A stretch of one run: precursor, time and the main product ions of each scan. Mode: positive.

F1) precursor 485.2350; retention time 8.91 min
439.2421 44
424.3184 47
417.2184 71
411.2087 45
399.1552 40
363.1398 43
363.1289 84
362.1581 70
362.1356 79
361.1358 100
327.1430 46
310.2481 78
309.0888 58
304.1232 43
279.2105 98
222.0821 34
205.1100 45
195.0838 43
193.1776 32
164.9427 31
138.1336 45
64.9817 31

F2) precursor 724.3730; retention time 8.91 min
648.4207 38
639.7625 18
639.3661 64
610.2885 20
608.2897 24
595.3471 37
573.2806 43
563.4062 21
562.8517 29
365.1149 19
361.1406 22
355.2217 23
329.1738 22
325.1643 18
301.1951 21
238.1772 27
219.1051 19
177.1092 20
135.0878 100
133.0854 28
109.0986 18
87.0468 22

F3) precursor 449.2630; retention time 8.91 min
431.2794 18
409.2397 16
396.3058 20
391.1823 17
388.2883 16
386.3174 15
380.0416 21
379.2200 22
367.1505 100
361.3097 18
361.2683 21
344.2820 35
319.2141 15
311.1154 15
291.1985 29
289.1524 17
281.1758 23
281.1128 16
212.1125 15
199.1486 19
163.1141 22
161.0968 14

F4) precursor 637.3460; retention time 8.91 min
611.0049 20
607.3502 22
592.2709 20
564.2984 25
555.2261 26
533.3054 100
499.1765 20
465.1905 27
452.2293 47
443.2635 20
437.2227 23
398.2334 35
386.8177 34
384.1646 50
371.0433 20
357.1870 23
303.1981 33
291.1903 21
265.1502 28
178.1325 22
119.0962 19
95.0885 20

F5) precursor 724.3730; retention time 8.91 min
724.3647 100
679.2675 16
675.5860 32
672.1046 23
641.9695 17
593.3572 23
505.1243 14
502.7060 18
498.1571 20
472.2633 15
457.8910 14
457.2678 18
453.1527 18
449.2075 15
405.2281 15
288.1287 24
266.1304 19
239.1561 18
237.1582 23
237.1080 21
128.0605 15
111.1145 19

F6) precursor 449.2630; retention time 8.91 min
440.7327 14
432.2502 19
431.2762 22
421.2696 15
419.3163 17
409.2768 16
402.2781 15
390.2753 13
377.2613 18
367.1576 100
361.2722 30
361.2400 15
352.9867 24
351.0718 16
343.6957 13
343.2821 19
335.1846 23
315.1833 16
302.2167 21
251.1351 19
175.0766 16
119.0889 18

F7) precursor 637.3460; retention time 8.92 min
637.3493 100
597.2477 7
596.3104 18
588.2823 12
569.8663 22
568.3469 9
530.2496 10
466.7755 9
437.2984 8
425.2789 11
386.1031 7
383.1618 7
331.0541 6
323.2560 6
314.9631 7
263.1629 7
257.1543 14
251.0981 9
191.1451 22
181.0858 7
179.0767 7
89.0612 7

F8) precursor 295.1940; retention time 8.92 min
281.2266 48
268.1289 30
255.0963 30
210.1220 44
197.1184 49
196.0866 48
170.9385 39
153.1430 72
153.1357 35
149.0952 46
147.1175 100
121.1042 40
119.0871 48
113.0235 28
111.0499 40
107.0903 52
106.0795 30
93.0759 29
91.0595 43
85.0309 33
83.0862 43
71.0545 52

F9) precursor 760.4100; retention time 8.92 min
760.4134 100
752.3341 3
743.5302 3
742.4167 4
705.3673 3
699.8336 3
668.3423 3
660.3745 3
594.3143 3
575.3032 5
519.9393 4
435.2096 4
420.1654 5
390.3209 3
389.2379 3
384.1327 3
379.2636 7
330.6548 3
293.2143 3
261.1208 3
182.9038 5
162.0928 3

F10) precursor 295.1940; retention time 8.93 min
277.2736 100
269.0894 70
267.1487 47
253.1837 53
225.1160 46
224.1326 51
223.1603 59
223.1414 46
213.1554 75
185.1282 51
177.1831 88
133.0646 49
119.0959 88
119.0818 80
109.0671 81
107.0876 56
107.0796 47
106.0795 44
105.0720 97
97.0691 44
95.0842 47
81.0785 47

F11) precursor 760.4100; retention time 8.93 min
760.4156 100
751.9290 3
742.3909 3
741.3854 6
740.4133 3
720.3943 5
697.0225 3
687.8524 3
618.0079 3
614.6023 3
580.9254 4
578.2891 5
561.3464 7
530.2745 4
518.0532 3
510.7687 3
505.2646 3
494.3144 3
479.2618 4
372.2529 3
367.1551 4
260.2202 3

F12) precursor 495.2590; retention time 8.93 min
495.2612 100
491.3497 29
478.4239 33
478.3044 37
466.2849 29
466.2672 29
454.2676 40
454.2311 29
435.3305 30
435.2483 31
432.2492 39
397.2022 37
379.1865 40
329.0626 54
313.1555 42
313.0990 55
302.0467 38
270.1805 28
200.0840 32
141.1274 29
141.0912 29
135.0483 37

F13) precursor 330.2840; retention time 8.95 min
307.2072 27
302.1278 23
300.2027 24
289.1547 42
289.1446 39
286.2632 90
271.1674 24
253.0734 29
249.2437 100
249.0278 29
243.1819 30
233.0919 26
229.1246 36
215.0785 30
200.1587 29
191.1096 24
188.1414 24
185.0931 24
182.0054 33
175.0930 24
134.0642 23
107.0862 31

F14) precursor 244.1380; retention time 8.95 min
229.1437 79
228.1366 4
215.1374 10
215.1271 12
215.0893 9
214.1291 68
214.1194 100
213.1504 5
212.1510 7
212.1421 5
199.1257 5
188.1054 15
187.1032 45
185.1370 7
185.1040 5
173.0878 11
159.0938 5
156.1409 5
147.1056 5
145.0922 7
133.0994 4
129.0708 4

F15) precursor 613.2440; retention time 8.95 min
596.3055 11
595.4108 9
571.2423 17
513.2369 8
455.3674 19
443.7861 9
420.2592 13
367.1699 10
357.2172 10
327.1186 14
266.1577 9
248.0137 10
237.1228 11
226.1463 9
226.0645 100
226.0554 51
219.1368 8
166.0965 13
139.0254 11
139.0134 10
126.0094 19
98.1013 10

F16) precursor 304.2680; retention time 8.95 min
286.1147 75
274.2560 61
263.2258 65
263.1660 65
244.1404 89
220.0837 68
215.1302 93
202.0680 63
189.1390 75
181.0716 51
177.1651 51
177.1335 100
175.1208 58
173.0594 49
167.1181 70
123.0795 63
121.1019 58
120.0938 72
113.0394 47
95.1059 47
90.9727 58
81.0711 58

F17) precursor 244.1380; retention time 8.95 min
230.1431 8
230.1223 6
229.1568 30
229.1404 17
217.1115 4
215.1243 13
214.1232 100
212.1585 5
212.1421 16
195.0983 4
188.1042 21
187.1013 72
173.0821 6
159.1102 5
158.1003 4
146.0525 4
138.9616 4
133.1035 4
116.9592 4
107.0839 4
101.0439 5
69.0689 4

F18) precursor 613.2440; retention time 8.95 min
596.3548 8
584.0317 7
573.3278 11
568.1219 7
548.7828 10
536.7852 7
534.2809 6
513.2188 9
508.2744 8
466.8316 10
455.3083 10
445.3057 6
357.1819 10
325.1082 15
311.1373 7
227.0638 10
226.0684 36
226.0596 100
176.1104 13
167.0349 10
155.0207 7
139.0149 13

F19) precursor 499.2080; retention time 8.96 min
489.8223 38
482.3875 50
482.1609 33
464.1635 54
459.1183 52
456.3643 38
453.2665 50
439.1785 46
423.1873 31
421.2627 42
418.2016 51
402.2719 34
379.1753 100
370.1301 35
365.1779 46
348.8881 52
269.1591 46
249.1308 38
247.1367 34
219.0089 33
203.0962 34
189.0730 34

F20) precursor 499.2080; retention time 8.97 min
481.3021 18
445.1932 58
441.2466 25
440.2337 28
439.2376 42
439.2164 39
436.2246 19
430.1666 23
426.2933 33
425.2392 33
417.2298 19
408.7011 40
379.1823 100
312.9939 21
311.2802 22
290.1543 19
228.0845 18
153.0173 25
110.0362 22
91.0627 28
85.0420 20
82.0683 20

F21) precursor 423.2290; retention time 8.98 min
415.7814 52
382.2196 83
379.0239 44
378.2174 37
345.1997 36
337.1058 100
265.1476 42
255.1121 66
238.2520 43
235.1291 42
225.1405 52
219.1724 49
219.1432 33
210.1258 61
201.1356 38
194.1142 48
176.0872 93
169.1056 63
159.1211 46
144.0950 86
121.0824 56
100.1146 44

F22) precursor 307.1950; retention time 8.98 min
307.1933 85
290.1301 45
266.1702 61
248.1347 60
226.0383 75
225.1421 41
220.9276 88
207.1150 45
203.1801 43
175.1096 55
173.1393 44
173.1006 47
159.1266 82
159.1203 100
157.0529 38
143.0931 40
138.1316 47
122.0548 54
121.1054 43
119.0874 44
119.0522 75
107.0917 40

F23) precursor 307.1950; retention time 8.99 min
293.2265 36
290.1884 57
266.1765 51
261.1227 49
250.0839 39
224.0777 34
223.1419 37
219.1283 42
215.1433 79
191.1479 37
185.1411 59
171.0796 41
143.0828 38
141.0699 49
137.1351 100
137.0934 37
109.1046 47
98.1052 47
91.0572 50
81.0790 41
77.0403 36
71.0515 39

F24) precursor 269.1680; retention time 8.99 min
255.1608 23
255.1027 23
228.1510 56
219.2167 32
214.1311 54
214.1197 63
213.1651 33
200.1095 100
195.0910 28
178.0782 41
172.1073 22
163.1495 23
162.0318 23
159.0175 35
148.0636 23
137.1317 23
121.0995 25
107.0889 39
102.0549 22
95.0859 36
93.0740 72
71.0844 28

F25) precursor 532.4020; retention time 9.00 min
532.3992 45
516.1684 48
496.2977 49
491.1739 62
475.3276 49
473.2886 87
473.2554 55
465.3215 58
451.3381 51
450.2001 49
445.3044 65
409.1167 100
405.2351 49
402.6680 46
399.2363 45
359.1131 43
325.2639 67
305.1803 43
209.1136 48
209.0955 52
205.9942 74
189.1383 68

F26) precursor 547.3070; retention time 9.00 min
512.3405 24
503.1663 27
501.2197 42
491.2901 25
490.2408 47
443.2883 100
434.2525 27
307.6707 26
307.1508 31
295.1133 43
279.1012 28
239.1142 27
224.0528 25
216.0777 32
215.1301 40
207.1228 61
151.0961 32
151.0426 33
147.0814 35
139.0781 29
131.0511 39
116.0542 28

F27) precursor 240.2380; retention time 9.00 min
213.1327 87
200.0903 39
185.1292 48
180.0994 37
171.0819 52
166.0723 38
165.0741 50
158.1540 38
157.1003 59
157.0710 33
157.0611 30
154.0804 31
143.0904 66
143.0810 41
129.0712 82
128.0689 32
128.0611 100
105.0751 37
91.0551 67
77.0435 27
77.0391 35
58.0677 81

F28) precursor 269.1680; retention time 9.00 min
254.0858 37
214.1626 31
214.1309 73
213.1507 42
212.1064 31
212.0377 36
200.1052 75
193.0970 36
185.0305 38
178.0700 33
171.0790 38
171.0312 38
170.0570 39
163.1515 38
135.1171 39
132.0539 100
129.1299 34
123.1157 71
121.1027 52
98.9853 32
93.0724 58
81.0690 56

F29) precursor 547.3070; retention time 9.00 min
547.3018 100
501.3587 20
435.3284 26
411.2108 23
410.6565 27
398.3348 21
393.2696 28
388.3250 29
367.1050 34
321.8413 59
311.6971 26
296.1591 24
283.2752 29
281.1961 20
275.2111 20
275.1311 24
261.2582 19
206.1366 19
206.0995 19
181.1207 27
174.1105 19
146.9400 24

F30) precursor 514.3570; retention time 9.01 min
497.2633 6
474.2569 9
444.3605 16
416.2550 6
401.2112 7
392.1567 28
389.4713 10
387.1824 20
373.2107 7
351.1511 13
351.1280 100
347.2212 7
331.2038 6
326.2454 8
303.2038 6
289.1405 6
221.1226 9
181.0831 9
171.1808 6
137.1014 11
133.0888 14
89.0586 32

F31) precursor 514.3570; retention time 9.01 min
473.1912 12
472.2685 15
453.2206 13
411.1609 12
410.1700 12
392.1607 36
391.2130 18
388.3270 25
387.1740 29
351.1536 14
351.1426 33
351.1254 100
307.1956 14
260.1390 14
215.1986 13
191.9282 13
177.1069 24
135.1147 19
133.0866 34
94.0769 16
89.0609 91
71.0854 11

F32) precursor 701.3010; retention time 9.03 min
701.2991 61
681.0765 7
662.3369 6
626.7661 9
540.3193 6
525.1685 7
474.1879 9
448.3247 12
431.2286 9
368.1653 11
368.1447 11
367.1517 100
361.1339 8
359.1446 6
357.1505 17
337.2837 8
329.1765 15
197.9263 13
157.1217 5
117.0929 11
95.0918 6
71.0870 8

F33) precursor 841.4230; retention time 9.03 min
807.4834 34
796.3820 99
775.6434 37
773.2708 37
758.2108 100
695.4241 48
675.3275 38
666.3297 69
627.3806 32
569.3806 32
519.1851 46
518.3264 34
516.3184 35
511.2776 34
448.2697 37
440.7049 62
413.2443 45
367.1531 45
293.2132 48
291.0370 49
277.2049 56
236.1126 39

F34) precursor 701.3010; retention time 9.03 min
691.3491 24
685.3358 11
684.3159 24
683.3260 12
672.5900 11
661.3665 15
624.3062 13
579.3139 15
573.2844 11
441.2290 13
440.9143 14
439.2473 13
421.1866 19
384.1545 14
368.1591 22
367.1552 100
367.1441 36
362.1363 18
351.1833 15
318.1446 11
286.1791 11
175.1331 15

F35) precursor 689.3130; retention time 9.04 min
673.3489 7
649.3638 6
635.3412 6
559.8911 7
543.2669 6
525.7119 10
521.5966 5
521.1339 16
438.7078 6
390.2640 6
369.1401 9
368.1941 8
368.1486 6
367.1562 100
357.1543 6
301.1934 5
263.1646 11
204.1206 5
189.0944 6
146.0607 8
133.1043 6
115.0810 5

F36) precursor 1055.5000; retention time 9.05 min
1007.9781 11
1005.0005 7
988.0430 7
963.0894 6
895.4282 11
890.3455 8
877.4820 6
859.2777 5
833.2584 6
816.9322 6
762.6389 6
754.0737 7
745.8986 10
734.2646 9
728.2648 6
712.3241 25
711.3190 100
593.2309 5
502.3586 8
496.0244 5
489.2453 5
367.1466 16

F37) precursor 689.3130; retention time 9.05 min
689.3209 100
671.3011 3
654.3190 4
641.3641 4
585.2908 8
537.1826 3
534.3301 4
522.1416 7
513.1463 3
508.3446 4
475.3246 3
453.1259 4
371.1988 5
368.1676 3
368.1530 11
367.1523 80
290.1453 3
270.9817 5
224.1411 3
194.1441 4
194.1294 4
131.0742 8

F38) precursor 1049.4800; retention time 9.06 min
1041.4377 59
1032.0161 80
1027.0184 59
994.9344 56
988.5069 76
987.7844 61
987.5295 68
985.8467 66
899.4149 59
886.2647 54
804.5642 56
779.4310 68
727.5262 59
727.4913 59
727.2898 100
711.3268 68
687.3763 78
583.7145 56
557.9562 56
490.3370 76
359.1587 59
103.0420 80

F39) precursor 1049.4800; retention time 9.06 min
1049.4707 100
1038.4578 3
1033.8914 3
1032.9404 2
1031.8682 3
966.4673 3
949.4919 4
896.3811 7
822.3553 4
808.0767 2
754.3928 3
738.4502 2
727.5273 2
727.3080 3
725.2766 2
706.2960 2
674.4505 3
662.4132 3
401.1035 3
383.1176 5
367.1492 3
136.0736 5

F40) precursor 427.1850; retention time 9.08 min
414.1334 16
387.2586 7
369.1989 8
363.2248 7
346.1772 12
345.1589 100
328.1889 11
282.2011 7
276.3263 9
272.1472 6
270.1039 6
239.1423 6
230.2094 6
218.0011 11
210.8801 6
200.1707 7
195.0897 9
181.1825 8
176.9711 66
147.0865 9
111.0849 6
110.1114 10

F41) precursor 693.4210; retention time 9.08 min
678.8869 71
665.5059 45
653.2839 48
649.3469 61
639.6608 100
582.2419 61
575.3912 45
570.9029 62
566.6628 50
553.5375 70
552.9394 61
535.1887 82
519.7515 50
516.3267 76
477.2378 48
433.2602 85
367.1422 61
361.1322 100
351.2038 44
295.1474 48
253.2038 42
207.0684 44

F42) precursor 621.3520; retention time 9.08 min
621.3597 100
604.3325 16
591.3049 12
581.2523 13
574.6224 14
562.3506 8
561.3395 14
557.2587 31
547.3470 14
453.1711 9
434.1998 15
429.2123 15
393.1725 19
343.2205 8
321.1754 8
293.1404 14
252.1252 17
202.9826 8
171.1051 8
161.1391 10
153.1316 13
122.0652 9

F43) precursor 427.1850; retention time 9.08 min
386.2197 8
382.2395 10
365.3123 5
353.3207 5
346.1684 12
346.1541 19
345.1868 6
345.1587 100
326.2262 5
309.2880 10
309.2780 8
282.2025 5
252.1835 5
219.0022 12
216.1008 5
183.0327 4
177.9736 7
177.0797 6
176.9789 34
176.9689 76
167.1280 9
136.0280 8

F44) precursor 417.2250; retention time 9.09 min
417.2277 53
400.3675 45
400.2585 38
383.3364 47
382.2876 100
376.2672 52
359.2659 32
334.8437 44
329.2466 33
309.2644 35
275.1800 32
268.7060 40
251.1638 51
247.1319 34
243.2086 39
238.1517 43
219.1136 36
219.0929 32
201.1223 45
185.0011 39
136.0907 34
121.1072 31

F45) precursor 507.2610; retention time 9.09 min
490.3692 54
489.3254 49
489.2853 47
469.2693 88
450.1974 54
439.2323 100
392.2589 47
385.1088 71
378.2789 67
351.1784 43
349.2379 45
345.2201 43
290.1567 56
264.1432 57
251.1692 57
237.1470 49
230.1679 57
183.1183 62
161.1406 40
135.0867 43
131.0936 57
123.0475 71

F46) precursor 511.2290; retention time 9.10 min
464.2594 65
453.2328 61
433.1800 38
430.2545 39
393.1636 58
380.2596 48
368.1743 36
339.1992 48
323.2205 38
320.1664 41
294.2047 36
256.1668 45
254.1638 48
247.1266 49
217.1136 72
177.0730 67
153.0527 41
151.0653 36
145.0820 100
124.0309 38
112.1098 36
99.0881 90

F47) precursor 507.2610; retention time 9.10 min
491.1718 52
479.2722 46
466.2787 50
466.2639 37
453.2611 32
450.3959 49
449.2379 41
447.2656 40
439.2290 60
403.2809 69
369.1743 37
367.1983 41
352.2362 41
343.2339 41
339.1170 32
321.2029 31
288.1459 37
212.0239 100
205.1512 36
187.1167 32
125.0987 43
123.1246 35

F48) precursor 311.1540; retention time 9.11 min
272.1811 22
255.1773 24
252.1646 40
240.1800 26
223.1130 22
219.1457 25
219.1366 21
201.1352 31
191.1433 100
175.0623 22
173.1360 85
159.0928 27
147.0814 22
147.0434 22
139.0751 33
135.1187 28
135.0822 39
131.0857 22
107.0894 33
107.0734 34
94.0319 24
69.0457 47

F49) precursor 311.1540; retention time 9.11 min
271.2191 21
247.7390 45
233.1323 20
224.1072 33
205.1100 54
194.1072 18
193.0225 20
192.1467 19
191.1469 100
176.0699 19
174.1389 28
173.1364 25
163.1121 25
163.0758 18
135.0824 50
133.1066 41
124.1203 22
119.0843 23
110.0419 21
104.0672 20
95.0894 21
95.0696 19

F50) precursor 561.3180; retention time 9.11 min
550.9517 57
544.3287 35
515.2770 31
514.2399 31
493.2487 37
462.1743 36
461.2674 26
436.2812 25
431.9963 25
423.2034 100
408.3873 27
389.2746 27
387.9904 28
355.2622 39
353.2296 40
353.1523 25
327.8543 28
307.1516 32
286.0859 27
248.1053 41
181.0891 27
171.0927 30

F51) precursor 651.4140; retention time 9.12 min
651.4224 100
621.8342 4
591.4219 4
567.1856 3
559.3051 3
523.2834 4
517.3226 8
474.2918 7
457.2672 4
447.1784 4
445.1392 5
442.2406 3
439.1507 4
403.2524 4
308.1557 7
265.1193 4
262.2214 4
209.0892 4
164.0898 4
127.0861 3
123.0921 3
119.0892 3

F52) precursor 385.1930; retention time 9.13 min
293.1997 17
279.1548 13
256.1956 10
251.1613 9
247.1269 13
229.1252 11
219.1572 13
219.1430 100
219.1297 19
211.1447 10
208.1863 10
192.1461 26
191.1446 81
184.1282 11
158.1176 18
155.0734 13
145.1043 10
135.0766 10
107.0924 10
107.0852 16
99.0485 12
95.0973 9

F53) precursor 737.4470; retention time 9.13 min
696.3200 100
695.3730 43
692.2496 37
668.8312 45
651.0139 38
607.2715 31
589.9210 30
558.2578 29
545.3463 41
529.7668 38
525.3031 31
521.7912 41
510.7442 43
496.7364 45
459.2473 38
437.3309 32
433.2978 54
372.2830 36
369.0928 29
362.8227 30
359.1658 33
194.1631 37

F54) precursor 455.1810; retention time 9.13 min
455.1848 20
438.2568 27
428.3914 21
415.2457 41
415.2071 100
414.1942 20
412.2672 30
382.2473 29
357.2285 22
357.1718 31
357.1504 55
333.1285 22
307.1912 20
257.0768 32
256.2151 20
243.1399 30
241.0300 20
223.1268 27
211.1362 31
196.1704 30
181.1315 30
135.0840 22

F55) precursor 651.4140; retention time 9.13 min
651.4220 100
605.3325 5
591.3863 5
583.7305 4
574.2330 3
572.3503 4
543.8197 3
514.3273 8
460.1647 3
450.1581 4
449.2631 4
407.2167 6
377.2029 4
365.2423 6
339.2055 4
337.1765 4
333.2442 3
295.1322 4
211.1013 4
207.1017 3
175.0902 3
162.1145 6

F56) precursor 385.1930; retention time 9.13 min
345.2159 9
286.7116 18
280.1625 12
261.1545 9
251.1683 21
247.1422 13
233.1524 9
229.1179 9
220.1397 9
219.1449 43
219.1376 90
205.1216 9
192.1487 14
191.1442 100
173.1474 9
173.1304 12
163.1112 8
150.0970 13
137.1041 10
135.1223 24
128.0645 14
121.0668 9

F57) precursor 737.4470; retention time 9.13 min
734.1891 91
728.4257 42
715.3740 76
688.3064 38
678.3937 67
677.4271 40
646.2231 42
618.7805 42
616.8163 38
602.3550 50
593.3691 60
514.2578 40
479.2692 40
439.8813 46
435.3020 40
421.7192 42
421.5087 46
415.2716 42
408.0792 100
393.8484 54
245.1219 69
127.1720 38

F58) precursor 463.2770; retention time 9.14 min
446.3036 50
445.3030 100
420.3235 34
403.2419 53
375.2906 98
368.2606 34
363.3684 42
359.2640 48
335.1782 53
329.2704 43
298.1389 34
293.1210 39
291.0635 33
280.1665 32
279.2567 31
263.0991 84
233.1125 33
219.1411 38
213.0449 37
199.1056 34
191.1496 37
156.1068 31

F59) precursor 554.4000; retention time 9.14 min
536.4319 100
511.2883 61
498.1129 73
473.1741 67
456.2170 86
403.2178 67
371.1841 86
345.9073 55
343.1983 80
312.1855 59
308.2227 55
283.1420 57
236.1607 86
191.1395 71
175.0878 55
169.1263 73
154.0846 84
152.0385 61
139.0793 94
135.0848 73
124.0885 78
70.0685 57

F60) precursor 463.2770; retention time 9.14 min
463.2828 100
446.3052 52
405.2968 29
375.2648 21
367.2704 24
364.1758 30
329.1426 21
325.1236 55
303.0543 24
298.1057 21
288.0233 46
270.1174 81
263.1541 25
249.2270 21
233.1488 21
228.1901 26
205.0446 25
194.1275 51
187.1436 26
165.0857 24
162.1022 21
136.0775 24

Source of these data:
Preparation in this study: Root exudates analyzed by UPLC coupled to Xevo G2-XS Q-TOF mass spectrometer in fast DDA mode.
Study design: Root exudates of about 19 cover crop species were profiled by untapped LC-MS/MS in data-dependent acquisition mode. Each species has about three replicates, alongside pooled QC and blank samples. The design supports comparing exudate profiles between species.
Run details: run type: pooled QC
Data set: CoverCrop RootExudates LCMS/MS DDA
Repository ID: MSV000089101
